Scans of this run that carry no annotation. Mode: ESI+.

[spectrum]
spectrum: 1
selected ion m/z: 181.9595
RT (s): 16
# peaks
105.027[596] 114.933[423] 125.960[519] 130.970[538] 137.039[653] 140.953[327] 141.957[999] 159.966[730]
178.997[442] 181.961[980]

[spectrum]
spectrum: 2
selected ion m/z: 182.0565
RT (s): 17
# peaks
104.107[91] 109.084[63] 147.059[73] 159.967[105] 182.056[999]

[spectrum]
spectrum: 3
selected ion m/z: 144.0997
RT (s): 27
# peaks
97.025[77] 106.013[102] 116.961[71] 124.005[77] 125.052[34] 127.037[93] 139.107[56] 144.100[999]

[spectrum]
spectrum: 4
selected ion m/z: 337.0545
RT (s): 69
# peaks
187.023[66] 229.957[164] 279.000[102] 303.103[97] 309.833[57] 334.185[53] 337.056[999]

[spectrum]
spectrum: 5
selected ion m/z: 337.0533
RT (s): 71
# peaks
143.104[179] 192.891[152] 222.047[143] 321.144[58] 334.153[49] 337.057[999]

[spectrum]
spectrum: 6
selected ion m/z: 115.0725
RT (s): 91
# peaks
96.084[105] 97.059[165] 115.072[999]

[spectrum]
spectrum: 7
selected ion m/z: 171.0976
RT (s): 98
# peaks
105.032[351] 109.020[116] 142.069[103] 149.937[81] 154.055[91] 171.095[999]

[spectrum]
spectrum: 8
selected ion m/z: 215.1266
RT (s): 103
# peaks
83.045[86] 105.032[113] 121.101[106] 149.008[79] 158.997[74] 160.958[110] 167.015[97] 177.054[350]
211.974[77] 215.127[999]

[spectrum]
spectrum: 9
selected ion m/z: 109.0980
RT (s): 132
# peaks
86.999[62] 99.010[117] 109.098[999]

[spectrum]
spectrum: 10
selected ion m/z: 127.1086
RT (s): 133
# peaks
79.048[41] 109.099[999] 127.110[302]

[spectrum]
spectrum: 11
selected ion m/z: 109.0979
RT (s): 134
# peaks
87.584[36] 96.004[96] 98.509[274] 107.513[189] 109.097[999]

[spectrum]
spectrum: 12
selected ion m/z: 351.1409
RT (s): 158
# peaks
126.999[295] 162.094[120] 177.115[111] 229.116[117] 247.133[479] 248.132[232] 261.063[150] 265.142[147]
311.976[135] 351.141[999]

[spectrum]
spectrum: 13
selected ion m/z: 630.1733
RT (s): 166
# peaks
153.017[218] 177.052[136] 303.086[999] 304.092[213] 377.060[121] 449.145[184] 465.144[194] 476.119[130]
611.206[91] 630.172[300]

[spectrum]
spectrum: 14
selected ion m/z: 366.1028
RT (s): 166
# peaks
153.017[555] 177.006[158] 177.052[142] 291.039[190] 303.085[758] 325.068[209] 325.095[220] 326.073[177]
334.083[426] 343.085[999]

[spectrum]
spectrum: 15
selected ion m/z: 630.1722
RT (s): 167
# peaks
129.051[164] 153.017[305] 303.086[999] 304.091[248] 331.098[119] 377.053[205] 395.066[130] 449.146[301]
465.144[437] 630.169[208]

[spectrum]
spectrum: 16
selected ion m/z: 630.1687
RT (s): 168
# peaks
85.026[270] 153.017[265] 251.019[213] 263.059[255] 301.070[999] 302.077[270] 303.087[895] 304.090[213]
393.056[281] 465.153[364]

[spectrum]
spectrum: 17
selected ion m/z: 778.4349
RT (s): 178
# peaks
159.094[17] 237.137[49] 238.135[23] 306.193[20] 334.191[25] 355.191[24] 423.204[19] 594.318[20]
690.373[25] 778.436[999]

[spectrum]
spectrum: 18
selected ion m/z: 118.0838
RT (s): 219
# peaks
76.928[102] 82.015[155] 87.001[142] 118.083[999]

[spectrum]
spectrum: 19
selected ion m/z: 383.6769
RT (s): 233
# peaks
119.052[32] 182.088[33] 188.060[35] 220.116[39] 313.133[57] 339.083[35] 368.671[44] 369.674[85]
374.670[46] 383.678[999]

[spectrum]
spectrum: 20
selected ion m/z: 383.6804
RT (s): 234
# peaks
210.150[81] 231.089[98] 276.079[127] 312.135[98] 317.656[85] 318.180[156] 368.682[111] 369.690[114]
375.173[143] 383.675[999]

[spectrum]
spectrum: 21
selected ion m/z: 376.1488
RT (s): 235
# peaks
130.064[220] 170.057[104] 171.087[72] 224.081[69] 228.059[86] 232.071[81] 284.075[81] 299.099[74]
362.658[72] 376.147[999]

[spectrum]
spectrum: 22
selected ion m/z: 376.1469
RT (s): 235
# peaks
130.064[96] 202.065[16] 272.052[16] 307.126[17] 331.060[17] 346.156[19] 347.425[19] 357.678[21]
374.177[24] 376.147[999]

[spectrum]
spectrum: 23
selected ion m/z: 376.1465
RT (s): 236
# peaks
130.065[235] 142.057[90] 170.055[116] 192.004[98] 216.078[105] 218.087[109] 221.063[94] 272.058[105]
305.134[98] 376.147[999]

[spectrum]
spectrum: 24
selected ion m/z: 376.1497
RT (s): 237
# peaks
130.064[52] 170.070[45] 177.056[40] 226.114[38] 261.094[35] 325.726[40] 337.109[33] 338.118[37]
359.123[35] 376.149[999]

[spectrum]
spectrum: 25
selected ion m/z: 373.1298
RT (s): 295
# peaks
312.101[79] 314.078[57] 327.045[129] 327.089[57] 329.100[88] 340.094[69] 343.013[100] 343.080[179]
357.095[117] 373.132[999]

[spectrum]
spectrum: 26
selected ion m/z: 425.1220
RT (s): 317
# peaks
207.002[83] 292.949[63] 300.934[63] 305.969[63] 346.106[57] 346.818[66] 395.065[286] 410.098[57]
423.178[63] 425.124[999]

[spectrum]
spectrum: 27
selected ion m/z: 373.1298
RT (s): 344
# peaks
138.054[22] 183.041[26] 299.058[28] 317.007[25] 325.074[23] 332.088[25] 343.085[122] 358.107[108]
371.091[24] 373.131[999]

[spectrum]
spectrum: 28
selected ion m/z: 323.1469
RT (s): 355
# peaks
127.034[96] 152.076[70] 189.106[81] 224.924[81] 234.955[85] 247.081[63] 281.980[78] 321.145[63]
323.150[999]

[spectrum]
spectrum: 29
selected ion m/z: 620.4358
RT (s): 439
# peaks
89.061[98] 133.084[214] 233.190[139] 277.218[394] 320.924[98] 456.014[113] 491.284[105] 603.412[143]
604.419[113] 620.443[999]

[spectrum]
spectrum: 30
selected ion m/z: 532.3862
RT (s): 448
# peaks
89.056[135] 121.063[176] 133.076[127] 206.048[131] 233.192[483] 277.212[318] 473.007[116] 515.349[270]
516.361[161] 532.391[999]

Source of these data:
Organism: Citrus sinensis
Instrument: maXis 4G
Study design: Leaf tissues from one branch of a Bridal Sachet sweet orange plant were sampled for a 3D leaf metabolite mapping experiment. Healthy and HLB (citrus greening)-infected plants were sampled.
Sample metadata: material: leaf; extract: ethanol (100%)
Dataset: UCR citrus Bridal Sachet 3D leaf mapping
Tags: citrus, orange, HLB, greening, leaf
